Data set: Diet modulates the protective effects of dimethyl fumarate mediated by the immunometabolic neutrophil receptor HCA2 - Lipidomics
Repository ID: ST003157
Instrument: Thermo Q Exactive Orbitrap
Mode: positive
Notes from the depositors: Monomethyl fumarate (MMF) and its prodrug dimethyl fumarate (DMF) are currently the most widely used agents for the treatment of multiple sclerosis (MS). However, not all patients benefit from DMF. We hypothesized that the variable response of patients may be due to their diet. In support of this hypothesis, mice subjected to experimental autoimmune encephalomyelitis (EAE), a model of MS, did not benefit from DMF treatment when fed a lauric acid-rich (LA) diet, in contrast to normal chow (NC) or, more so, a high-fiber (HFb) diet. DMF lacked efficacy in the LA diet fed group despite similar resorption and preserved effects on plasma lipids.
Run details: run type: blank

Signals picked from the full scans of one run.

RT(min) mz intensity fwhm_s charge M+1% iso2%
4.45 771.644 1.1e6 6 1 49 16
4.45 511.293 1.1e6 8 1 33 6
4.45 362.302 5.9e5 8 1 22 -
4.45 266.172 4.8e5 8 1 14 -
4.45 896.612 4.4e5 7 1 60 18
4.52 788.609 2.6e5 9 1 45 12
4.57 744.584 2.9e5 9 1 40 12
4.62 700.558 3.0e5 8 1 40 9
4.66 656.531 2.7e5 8 1 36 10
4.71 955.592 1.0e6 8 1 60 20
4.71 971.565 2.7e5 10 1 61 25
4.73 950.637 5.2e5 8 1 61 22
4.87 413.266 5.5e5 10 1 28 3
4.87 702.214 3.3e5 10 1 67 47
4.99 393.297 3.6e6 8 1 24 4
5.03 1011.616 5.9e5 8 1 64 21
5.03 1006.661 5.0e5 8 1 65 23
5.03 368.424 3.0e5 9 1 27 -
5.05 473.317 8.2e5 8 1 31 6
5.05 495.299 4.1e5 8 1 37 5
5.23 459.301 3.4e6 8 1 30 5
5.23 481.283 3.3e6 8 1 30 5
5.23 519.359 8.1e5 8 1 32 6
5.23 476.328 5.4e5 8 1 32 4
5.23 522.310 5.2e5 8 1 33 6
5.23 403.239 3.7e5 8 1 25 -
5.23 518.350 2.9e5 8 - - -
5.23 504.359 2.9e5 7 1 33 6
5.25 939.594 2.6e6 8 1 63 20
5.25 934.639 2.2e6 8 1 61 19
5.28 955.568 1.8e6 8 1 61 26
5.34 860.667 2.9e5 7 1 49 14
5.42 816.643 3.1e5 9 1 43 13
5.49 772.617 3.3e5 9 1 43 11
5.54 728.591 3.6e5 9 1 42 9
5.64 684.565 3.2e5 9 1 38 10
5.72 640.538 2.7e5 9 1 37 9
5.86 675.675 9.0e6 7 1 50 12
5.86 338.341 8.9e6 7 1 24 3
5.86 360.323 2.3e6 7 1 24 2
5.86 697.657 8.9e5 8 1 50 13
5.86 321.314 5.7e5 7 1 28 -
5.86 441.298 5.1e5 28 1 28 5
5.88 493.349 6.6e5 7 1 31 4
5.88 488.394 4.2e5 8 1 37 9
6.13 1231.768 5.2e5 9 1 78 32
6.13 1226.813 4.6e5 9 1 83 35
6.13 1247.743 2.7e5 9 1 74 37
6.70 447.345 1.1e6 22 1 30 4
6.70 567.440 2.9e5 13 1 40 -
6.77 469.329 6.8e5 10 1 32 5
6.99 801.598 7.8e5 14 1 42 12
7.08 1210.811 3.3e6 10 1 80 33
7.08 1215.765 2.6e6 10 1 80 33
7.08 1231.739 1.8e6 11 1 78 38
7.08 521.379 5.2e5 10 1 35 6
7.08 516.424 3.6e5 10 1 31 6
7.13 494.564 9.4e5 8 1 37 6
7.19 874.557 1.4e6 10 1 48 14
7.35 801.600 8.0e5 14 1 45 12
7.70 519.367 3.5e5 9 1 31 5
8.01 586.438 2.0e6 9 1 40 8
8.01 608.420 1.0e6 9 1 38 8
8.01 530.376 3.4e5 8 1 38 7
8.13 781.647 4.1e5 10 1 48 12
8.25 629.372 3.3e5 11 1 43 10
8.27 607.390 4.7e5 10 1 41 9
8.33 1192.797 5.9e5 9 1 74 -
8.33 1197.753 3.4e5 9 1 94 -
8.36 1194.812 3.4e7 10 1 79 35
8.36 1199.767 1.4e7 10 1 81 35
8.36 1215.740 1.0e7 11 1 79 40
8.43 1236.834 9.3e5 11 1 66 33
8.43 586.435 3.3e5 8 1 38 -
8.46 570.545 6.0e6 10 1 40 7
8.46 852.555 2.6e6 10 1 41 13
8.46 874.537 2.0e6 10 1 48 16
8.46 847.600 1.9e6 10 1 45 14
8.46 942.524 9.1e5 10 1 51 15
8.46 830.573 8.3e5 10 1 43 12
8.46 1010.512 6.4e5 10 1 43 14
8.46 569.538 3.5e5 10 - - -
8.46 1078.499 3.4e5 10 1 48 13
8.46 932.496 2.6e5 10 1 46 35
8.48 781.641 5.5e5 10 1 47 16
8.60 549.410 6.7e5 10 1 33 -
8.60 544.455 3.3e5 10 1 36 -
8.60 998.287 2.7e5 5 1 69 -
8.62 1168.548 3.2e5 14 - - -
8.64 522.595 2.8e6 10 1 42 7
8.66 1032.575 1.1e6 15 - - -
8.66 829.114 5.4e5 11 - - -
8.66 954.558 4.8e5 15 1 51 44
8.66 1022.546 4.3e5 15 - - -
8.66 797.691 3.4e5 14 - - -
8.68 1129.443 2.9e6 9 2 101 -
8.68 776.598 1.9e6 12 1 43 19
8.68 964.587 1.7e6 15 1 54 15
8.68 1498.763 7.9e5 6 - - -
8.68 1197.432 6.4e5 6 2 130 -
8.68 1100.562 6.2e5 16 1 54 -
8.68 739.702 5.8e5 10 - - -
8.68 1231.425 5.0e5 10 2 96 -
8.68 1114.576 4.3e5 13 - - -
8.68 958.568 3.4e5 13 - - -
8.68 1265.416 3.4e5 9 2 112 -
8.68 1090.532 3.3e5 13 - - -
8.68 1158.424 2.6e5 9 2 197 -
8.70 738.644 2.6e8 12 1 46 11
8.70 760.625 8.7e7 12 1 45 11
8.70 1498.261 1.4e7 9 1 88 39
8.70 737.637 1.1e7 12 - - -
8.70 828.612 1.0e7 13 1 43 13
8.70 759.619 3.8e6 12 - - -
8.70 1476.279 3.4e6 9 1 92 40
8.70 896.599 2.4e6 15 1 44 13
8.70 1566.249 1.6e6 9 1 101 -
8.70 818.583 1.5e6 15 1 40 32
8.70 701.553 1.3e6 12 1 62 14
8.70 845.602 1.3e6 13 1 44 -
8.70 1497.255 1.2e6 9 - - -
8.70 761.126 1.2e6 12 1 20 -
8.70 720.633 1.2e6 10 1 47 -
8.70 1163.438 1.1e6 9 2 168 -
8.70 842.627 7.1e5 15 1 61 -
8.70 886.571 5.4e5 15 1 57 43
8.70 910.615 5.0e5 15 1 50 -
8.70 827.606 5.0e5 12 - - -
8.70 794.618 4.9e5 10 2 94 -
8.70 736.631 4.6e5 12 - - -
8.70 978.603 4.5e5 15 1 47 -
8.70 1634.235 4.0e5 9 1 120 -
8.70 913.590 3.9e5 13 - - -
8.70 1046.590 3.8e5 15 - - -
8.70 822.594 3.5e5 13 - - -
8.70 890.583 3.5e5 13 1 54 -
8.70 1169.553 3.3e5 12 - - -
8.70 823.598 3.3e5 12 - - -
8.70 862.606 3.3e5 14 2 119 -
8.70 1198.935 3.2e5 9 - - -
8.70 1299.411 3.1e5 12 - - -
8.70 974.543 3.0e5 12 - - -
8.70 982.578 2.6e5 13 - - -
8.74 755.552 3.8e6 12 1 42 8
8.74 1033.576 6.0e5 16 - - -
8.74 1515.167 4.9e5 9 - - -
8.74 1537.150 4.5e5 9 - - -
8.74 754.546 3.5e5 8 - - -
8.74 860.549 3.2e5 14 - - -
8.78 777.534 1.4e6 11 1 40 -
8.78 799.516 9.1e5 12 1 41 -
8.78 821.498 4.9e5 15 1 53 -
8.86 739.597 3.5e6 16 1 42 11
8.86 1059.473 3.1e5 14 - - -
8.88 1524.157 1.6e6 10 1 79 37
8.88 1480.193 7.2e5 11 1 102 55
8.88 1592.143 2.9e5 6 1 98 -
8.88 1155.841 2.7e5 10 2 91 -
8.91 1502.177 1.7e6 10 1 81 44
8.91 871.498 5.9e5 16 - - -
8.91 1155.339 4.2e5 6 1 59 -
8.91 1919.367 4.0e5 4 - - -
8.91 1608.011 3.2e5 9 1 109 86
8.91 1539.057 2.9e5 6 1 90 102
8.91 1236.777 2.8e5 6 - - -
8.91 1919.869 2.6e5 6 - - -
8.91 780.506 2.6e5 17 1 45 -
8.93 570.545 6.6e7 17 1 38 8
8.93 759.584 1.8e7 17 1 42 11
8.93 786.521 8.7e6 14 1 42 11
8.93 742.557 5.4e6 17 - - -
8.93 1506.090 3.6e6 15 1 83 42
8.93 1550.053 3.6e6 9 1 73 31
8.93 854.508 3.1e6 14 1 44 14
8.93 1528.070 3.0e6 9 1 90 41
8.93 1485.111 2.1e6 15 - - -
8.93 922.495 1.8e6 14 1 49 16
8.93 1501.134 1.2e6 15 - - -
8.93 844.479 8.6e5 14 1 40 33
8.93 2269.623 8.5e5 7 1 109 77
8.93 2291.598 6.7e5 9 1 126 89
8.93 1618.040 6.1e5 11 1 88 42
8.93 1058.469 5.6e5 18 - - -
8.93 744.563 5.3e5 17 1 33 -
8.93 1550.554 5.0e5 7 - - -
8.93 1168.286 4.9e5 9 2 109 -
8.93 1505.083 4.6e5 15 - - -
8.93 936.511 4.4e5 14 1 55 -
8.93 2313.583 4.3e5 7 - - -
8.93 1686.029 4.2e5 11 1 105 64
8.93 2315.591 3.8e5 8 - - -
8.93 1527.064 3.8e5 7 - - -
8.93 868.523 3.6e5 14 1 53 -
8.93 2247.635 3.5e5 7 1 137 82
8.93 1932.820 3.2e5 6 - - -
8.93 1635.025 2.6e5 6 1 108 -
8.95 990.482 8.9e5 18 1 59 14
8.95 785.514 5.5e5 14 - - -
8.95 912.467 4.2e5 18 1 50 48
8.95 1549.048 3.6e5 11 - - -
8.95 980.454 3.5e5 16 1 47 47
8.95 1004.498 3.1e5 14 1 44 -
9.01 1126.456 3.3e5 16 1 50 -
9.01 1500.126 2.6e5 12 - - -
9.05 569.538 4.6e6 16 - - -
9.05 1484.108 2.7e6 15 - - -
9.05 743.561 2.4e6 17 - - -
9.05 758.578 1.2e6 16 - - -
9.05 1486.115 1.1e6 15 1 33 -
9.05 610.537 5.7e5 9 1 33 -
9.05 741.551 4.3e5 16 - - -
9.05 1483.101 3.5e5 13 - - -
9.08 764.540 2.5e7 11 1 38 10
9.08 763.534 1.8e6 11 - - -
9.08 1497.104 4.6e5 9 1 87 34
9.08 736.451 2.8e5 9 1 71 -
9.11 376.394 6.7e5 11 1 33 5
9.11 809.785 5.7e5 7 1 61 -
9.52 911.565 4.9e6 26 1 38 -
9.52 833.550 2.4e6 26 1 38 -
9.52 1047.543 1.2e6 5 - - -
9.52 980.560 1.1e6 4 - - -
9.54 844.582 1.2e7 23 - - -
9.54 791.566 4.8e6 20 - - -
9.54 716.517 1.7e6 20 1 63 -
9.58 775.591 1.7e8 20 1 46 -
9.58 1186.390 8.1e6 14 1 36 -
9.58 776.093 4.5e6 20 - - -
9.58 1517.204 4.4e6 9 2 107 -
9.58 778.601 4.2e6 18 - - -
9.58 765.102 3.8e6 14 2 49 -
9.58 1571.188 2.5e6 9 - - -
9.58 1254.374 2.2e6 17 2 113 -
9.58 1558.678 2.1e6 14 - - -
9.58 1180.874 1.5e6 17 2 164 -
9.58 1215.866 1.0e6 16 - - -
9.61 753.610 1.9e9 14 1 44 12
9.61 752.604 1.2e8 16 - - -
9.61 1506.212 9.1e7 11 1 86 42
9.61 1528.194 7.9e7 14 1 88 42
9.61 1528.697 1.9e7 9 1 48 11
9.61 1151.893 1.8e7 14 2 132 -
9.61 1505.206 1.1e7 14 - - -
9.61 1596.182 1.1e7 14 1 84 50
9.61 1527.188 9.6e6 14 - - -
9.61 751.596 4.9e6 14 - - -
9.61 1904.493 4.3e6 9 2 204 -
9.61 1596.683 3.1e6 9 2 309 -
9.61 1938.489 2.9e6 7 2 191 -
9.61 2349.785 2.7e6 9 - - -
9.61 1527.695 2.5e6 9 - - -
9.61 1973.484 2.1e6 9 - - -
9.61 1557.173 1.9e6 14 1 129 -
9.61 1571.684 1.8e6 7 - - -
9.61 1934.479 1.8e6 7 - - -
9.61 1599.190 1.7e6 12 - - -
9.61 1893.998 1.6e6 9 2 180 -
9.61 1631.175 1.5e6 12 - - -
9.61 1194.385 1.5e6 14 - - -
9.61 1182.879 1.1e6 12 - - -
9.61 809.588 1.1e6 18 - - -
9.64 2280.798 5.2e6 11 1 155 -
9.64 1562.189 5.2e6 12 2 149 -
9.64 1140.901 4.3e6 12 2 146 -
9.64 1219.881 3.4e6 16 2 119 -
9.64 1190.865 3.3e6 10 2 79 -
9.64 1151.388 3.2e6 14 - - -
9.64 792.567 2.5e6 20 1 36 -
9.64 1664.169 2.0e6 16 1 103 -
9.64 1533.672 1.6e6 9 - - -
9.64 753.479 1.4e6 16 - - -
9.64 775.091 7.9e5 15 - - -
9.66 774.585 1.1e7 20 - - -
9.66 753.555 8.7e6 14 - - -
9.66 1185.888 5.7e6 16 1 84 -
9.66 764.600 3.8e6 16 1 49 -
9.66 842.573 1.7e6 24 - - -
9.66 1215.370 1.1e6 16 - - -
9.66 1194.882 9.4e5 15 - - -
9.70 1674.125 4.2e6 12 - - -
9.70 1253.873 1.9e6 18 - - -
9.70 1185.384 1.2e6 12 - - -
9.74 843.579 2.3e7 25 - - -
9.74 845.585 3.2e6 23 - - -
9.74 860.569 2.4e6 26 1 46 -
9.74 835.549 1.2e6 12 - - -
9.78 979.552 2.1e6 28 1 50 -
9.78 857.594 1.6e6 26 - - -
9.78 925.581 4.7e5 12 - - -
9.80 1047.541 1.4e6 12 1 64 -
9.80 834.552 1.1e6 12 - - -
9.80 1116.532 4.7e5 8 - - -
9.80 973.535 4.1e5 7 - - -
9.82 901.537 8.9e5 12 - - -
9.82 1105.499 3.6e5 9 - - -
9.82 1129.543 3.5e5 8 - - -
9.85 969.527 6.4e5 21 - - -
9.85 1037.514 5.7e5 10 1 56 -
9.85 993.569 4.9e5 8 - - -
9.85 1061.557 4.3e5 9 1 44 -
9.85 903.539 3.1e5 9 - - -
9.87 1183.513 3.7e5 10 - - -
9.95 1438.037 1.9e6 9 1 66 -
9.98 755.527 2.8e6 14 1 57 15
9.98 1464.165 1.1e6 9 1 88 -
9.98 891.502 7.8e5 16 1 58 -
9.98 569.538 6.1e5 12 - - -
9.98 959.489 6.1e5 16 - - -
10.00 711.563 1.6e7 12 1 42 10
10.00 570.545 1.0e7 12 1 42 9
10.00 1384.944 4.9e6 12 1 97 47
10.00 733.545 4.0e6 12 1 44 -
10.00 1375.010 1.4e6 10 - - -
10.00 383.138 8.8e5 12 - - -
10.00 694.492 6.8e5 15 - - -
10.00 1508.129 4.6e5 9 1 127 -
10.03 663.451 5.3e8 12 1 47 11
10.03 1342.922 1.9e8 8 1 92 44
10.03 1347.876 1.3e8 12 1 93 45
10.03 607.388 8.5e7 12 1 42 9
10.03 680.477 8.2e7 12 1 44 11
10.03 685.432 7.8e7 15 1 45 12
10.03 551.326 2.6e7 12 1 37 7
10.03 723.507 1.5e7 12 1 49 14
10.03 1325.894 1.5e7 8 1 90 43
10.03 495.263 1.4e7 12 1 36 7
10.03 1363.850 8.8e6 12 1 102 55
10.03 726.459 6.4e6 16 1 40 -
10.03 722.499 4.9e6 17 - - -
10.03 708.508 4.5e6 15 1 52 11
10.03 2010.318 4.4e6 8 1 143 91
10.03 2005.362 4.1e6 8 1 125 86
10.03 721.504 3.5e6 17 - - -
10.03 1370.951 2.8e6 12 1 110 61
10.03 667.441 2.8e6 12 1 45 -
10.03 439.201 2.7e6 12 1 33 -
10.03 736.539 1.6e6 17 1 46 -
10.03 753.420 1.3e6 10 1 57 -
10.03 823.513 1.3e6 12 1 43 -
10.03 1398.986 1.1e6 10 1 67 -
10.03 327.076 1.0e6 12 - - -
10.03 1374.010 9.4e5 7 - - -
10.03 710.558 8.8e5 12 - - -
10.03 1356.936 8.7e5 10 1 86 -
10.03 1383.950 6.7e5 12 - - -
10.03 335.726 5.7e5 8 - - -
10.03 889.394 5.6e5 12 - - -
10.03 1027.475 5.5e5 14 - - -
10.03 335.977 5.0e5 8 - - -
10.03 336.964 3.7e5 10 - - -
10.03 337.215 3.1e5 8 - - -
10.07 555.320 1.1e6 10 - - -
10.07 611.383 9.5e5 14 1 64 -
10.07 957.381 7.0e5 12 - - -
10.07 1416.051 6.9e5 14 1 135 -
10.07 743.392 4.9e5 12 - - -
10.07 739.648 4.0e5 29 - - -
10.07 256.298 3.3e5 35 - - -
10.15 701.406 4.4e6 19 1 54 17
10.15 728.466 8.8e5 16 - - -
10.15 767.626 8.3e5 13 - - -
10.18 1159.839 5.9e6 4 1 79 39
10.20 1154.884 5.9e5 5 1 88 39
10.22 970.790 2.5e5 5 - - -
10.26 497.395 5.8e6 9 1 35 6
10.26 971.802 3.2e6 10 1 65 25
10.26 492.440 1.9e6 10 1 33 8
10.26 513.369 1.5e6 10 1 39 7
10.26 475.413 9.5e5 10 1 26 7
10.26 419.351 3.5e5 10 1 31 -
10.26 987.776 3.0e5 13 1 68 -
10.37 577.443 3.0e5 14 1 41 -
10.45 550.628 1.2e6 10 1 39 9
10.47 567.438 3.0e5 10 1 40 9
10.56 585.449 2.1e6 10 1 39 8
10.56 563.467 2.0e6 9 1 38 8
10.56 845.494 1.1e6 12 1 55 16
10.56 823.512 8.1e5 12 1 54 16
10.56 601.423 2.7e5 9 1 40 9
10.81 684.203 2.3e7 9 1 65 51
10.81 651.144 6.4e5 9 1 59 44
10.81 429.088 4.1e5 9 1 38 20
10.81 385.043 3.1e5 8 1 28 14
11.29 559.519 8.7e5 12 1 38 7
11.29 537.537 8.0e5 12 1 37 8
11.37 571.435 4.1e5 9 1 35 7
11.45 624.239 3.8e5 11 1 61 39
12.40 696.557 3.6e5 11 1 49 -
12.40 701.512 3.1e5 11 1 48 12
12.55 758.220 1.1e8 11 1 73 59
12.55 429.087 4.9e5 9 1 27 23
12.55 387.022 4.8e5 8 1 15 -
12.55 367.991 4.0e5 9 1 21 16
12.55 299.060 4.0e5 8 - - -
12.55 745.192 2.7e5 9 - - -
12.58 503.106 1.4e6 11 1 44 31
12.58 725.161 1.3e6 11 1 66 47
12.58 741.193 6.7e5 11 1 68 96
12.58 341.107 5.7e5 9 1 20 -
12.58 415.035 4.9e5 11 - - -
